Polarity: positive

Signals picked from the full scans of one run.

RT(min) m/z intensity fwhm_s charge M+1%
17.62 577.374 8.6e1 6 - -
17.62 471.341 5.3e1 3 - -
17.62 331.201 3.9e1 9 - -
17.63 638.616 1.2e2 6 - -
17.63 619.426 8.3e1 9 - -
17.63 399.297 7.5e1 6 - -
17.63 474.367 7.2e1 6 - -
17.63 460.350 7.1e1 3 - -
17.63 575.384 7.0e1 7 - -
17.63 702.652 6.6e1 6 - -
17.63 677.641 5.5e1 5 - -
17.64 487.360 1.3e2 8 - -
17.64 313.228 1.1e2 15 - -
17.64 498.478 7.9e1 4 - -
17.64 663.624 7.1e1 2 - -
17.64 751.493 6.0e1 13 - -
17.64 760.553 5.4e1 3 - -
17.64 719.523 5.1e1 3 - -
17.64 413.257 4.8e1 5 - -
17.64 327.243 3.7e1 3 - -
17.64 355.275 3.6e1 6 - -
17.65 721.512 1.3e2 5 - -
17.65 551.505 1.3e2 4 - -
17.65 436.370 6.7e1 5 - -
17.65 621.404 6.3e1 3 - -
17.65 412.366 5.6e1 4 - -
17.65 611.607 5.3e1 3 - -
17.65 793.546 4.6e1 4 - -
17.65 679.424 4.2e1 6 - -
17.65 416.290 3.9e1 3 - -
17.66 421.334 9.6e1 7 - -
17.66 682.593 9.5e1 7 - -
17.66 675.618 7.4e1 6 - -
17.66 368.297 7.3e1 11 - -
17.66 611.498 7.2e1 4 - -
17.66 532.344 6.8e1 7 - -
17.66 705.495 6.2e1 5 - -
17.66 644.472 5.5e1 4 - -
17.66 473.353 1.3e2 10 - -
17.67 621.580 1.2e2 11 - -
17.67 627.518 1.1e2 8 - -
17.67 685.557 1.0e2 7 - -
17.67 678.646 1.0e2 5 - -
17.67 595.468 9.8e1 8 - -
17.67 673.589 7.3e1 5 - -
17.67 716.515 6.4e1 7 - -
17.68 607.565 1.4e2 10 - -
17.68 523.467 1.4e2 3 - -
17.68 485.365 1.3e2 5 - -
17.68 583.465 1.1e2 11 - -
17.68 672.602 8.9e1 3 - -
17.68 540.423 8.5e1 11 - -
17.68 653.515 8.0e1 4 - -
17.68 677.627 8.0e1 4 - -
17.68 728.559 7.0e1 3 - -
17.69 563.497 1.4e2 9 - -
17.69 452.394 1.4e2 9 - -
17.69 273.161 1.3e2 22 - -
17.69 407.322 1.0e2 12 - -
17.69 581.557 9.9e1 6 - -
17.69 499.377 8.4e1 5 - -
17.69 322.284 7.2e1 6 - -
17.69 215.122 6.9e1 12 - -
17.69 782.658 6.7e1 4 - -
17.69 727.597 6.3e1 6 - -
17.69 541.527 5.0e1 5 - -
17.70 547.465 1.4e2 9 - -
17.70 597.472 1.1e2 7 - -
17.70 497.460 8.7e1 3 - -
17.70 740.621 8.3e1 11 - -
17.70 501.392 8.1e1 8 - -
17.70 567.428 7.6e1 6 - -
17.70 763.524 5.6e1 5 - -
17.70 418.317 4.5e1 4 - -
17.70 732.705 4.2e1 6 - -
17.71 671.555 1.0e2 9 - -
17.71 476.399 1.0e2 41 - -
17.71 449.362 9.5e1 19 - -
17.71 498.481 8.7e1 6 - -
17.71 500.395 7.7e1 8 - -
17.72 480.430 1.4e2 22 - -
17.72 526.509 1.3e2 14 - -
17.72 543.430 1.3e2 29 - -
17.72 464.402 1.2e2 7 - -
17.72 638.621 1.1e2 4 - -
17.72 626.527 1.0e2 3 - -
17.72 449.367 9.9e1 8 - -
17.72 450.386 9.4e1 15 - -
17.72 469.419 8.9e1 6 - -
17.72 462.382 8.4e1 19 - -
17.72 704.661 7.8e1 9 - -
17.72 722.595 7.7e1 5 - -
17.72 667.550 6.9e1 2 - -
17.72 457.333 6.0e1 18 - -
17.72 969.577 5.2e1 4 - -
17.72 495.439 1.4e2 9 - -
17.72 517.419 1.3e2 9 - -
17.72 658.483 1.3e2 6 - -
17.72 459.327 1.2e2 5 - -
17.72 516.422 1.1e2 21 - -
17.72 655.544 9.6e1 9 - -
17.72 423.339 8.9e1 8 - -
17.72 702.660 6.9e1 7 - -
17.72 768.634 6.4e1 5 - -
17.72 675.485 5.3e1 5 - -
17.72 511.370 4.9e1 7 - -
17.72 327.237 4.4e1 5 - -
17.72 482.812 4.3e1 4 - -
17.72 514.511 4.1e1 6 - -
17.72 872.700 4.1e1 5 - -
17.73 478.411 1.2e2 12 - -
17.73 579.536 1.2e2 5 - -
17.73 539.506 1.2e2 13 - -
17.73 443.323 1.1e2 7 - -
17.73 512.497 1.1e2 5 1 41
17.73 595.566 1.1e2 11 - -
17.73 447.347 1.0e2 7 - -
17.73 501.399 1.0e2 7 - -
17.73 429.308 9.6e1 5 - -
17.73 502.407 8.4e1 4 - -
17.73 435.351 8.3e1 29 - -
17.73 683.566 7.9e1 5 - -
17.73 514.410 7.5e1 7 - -
17.73 394.332 7.1e1 8 - -
17.73 420.330 7.0e1 6 - -
17.73 460.361 6.8e1 14 - -
17.73 609.479 6.4e1 3 - -
17.73 802.587 6.4e1 8 - -
17.73 718.669 5.9e1 5 - -
17.73 906.215 5.4e1 8 - -
17.74 493.427 1.3e2 13 - -
17.74 629.520 1.3e2 4 - -
17.74 479.414 1.2e2 9 - -
17.74 676.634 1.2e2 9 - -
17.74 504.426 1.2e2 4 - -
17.74 451.381 1.2e2 7 - -
17.74 513.405 1.1e2 5 - -
17.74 633.577 1.1e2 7 - -
17.74 467.409 1.1e2 12 - -
17.74 626.536 9.7e1 3 - -
17.74 732.565 9.7e1 7 - -
17.74 417.302 8.4e1 7 - -
17.74 533.347 8.1e1 6 - -
17.74 747.533 8.0e1 5 - -
17.74 716.646 7.5e1 5 - -
17.74 556.551 5.8e1 8 - -
17.74 714.651 5.5e1 3 - -
17.74 427.378 5.3e1 6 - -
17.74 352.292 5.0e1 5 - -
17.74 904.683 5.0e1 5 - -
17.74 472.362 4.8e1 10 - -
17.75 660.607 1.4e2 6 - -
17.75 485.372 1.4e2 9 - -
17.75 624.614 1.3e2 5 - -
17.75 530.430 1.3e2 4 - -
17.75 489.395 1.2e2 11 - -
17.75 424.352 1.2e2 7 - -
17.75 527.413 1.2e2 7 - -
17.75 613.505 1.2e2 13 - -
17.75 712.596 1.2e2 7 - -
17.75 461.362 1.1e2 28 - -
17.75 567.541 1.0e2 8 - -
17.75 448.368 8.1e1 3 - -
17.75 663.621 8.0e1 3 - -
17.75 630.464 7.5e1 4 - -
17.75 691.634 7.4e1 4 - -
17.75 393.302 7.1e1 9 - -
17.75 434.348 6.6e1 6 - -
17.75 338.329 5.7e1 14 - -
17.75 444.330 5.5e1 10 - -
17.75 354.277 5.3e1 5 - -
17.75 766.654 4.4e1 5 - -
17.76 545.448 1.4e2 4 - -
17.76 475.378 1.4e2 58 - -
17.76 587.481 1.3e2 5 - -
17.76 658.590 1.2e2 7 - -
17.76 657.528 1.2e2 4 - -
17.76 217.101 1.2e2 45 - -
17.76 525.488 1.1e2 11 - -
17.76 635.598 1.1e2 5 - -
17.76 397.331 1.1e2 11 - -
17.76 672.614 9.7e1 4 - -
17.76 425.361 8.2e1 9 - -
17.76 391.275 7.7e1 11 - -
17.76 706.678 6.4e1 6 - -
17.76 442.408 6.0e1 5 - -
17.76 367.312 5.8e1 4 - -
17.76 772.587 5.7e1 6 - -
17.76 536.145 4.1e1 3 - -
17.77 452.389 1.4e2 5 - -
17.77 421.337 1.4e2 8 - -
17.77 532.464 1.3e2 6 - -
17.77 466.410 1.3e2 13 - -
17.77 463.378 1.3e2 14 - -
17.77 533.458 1.2e2 13 - -
17.77 544.449 1.2e2 6 - -
17.77 641.520 1.1e2 4 - -
17.77 610.163 8.6e1 3 - -
17.77 628.468 6.7e1 4 - -
17.77 368.292 6.0e1 5 - -
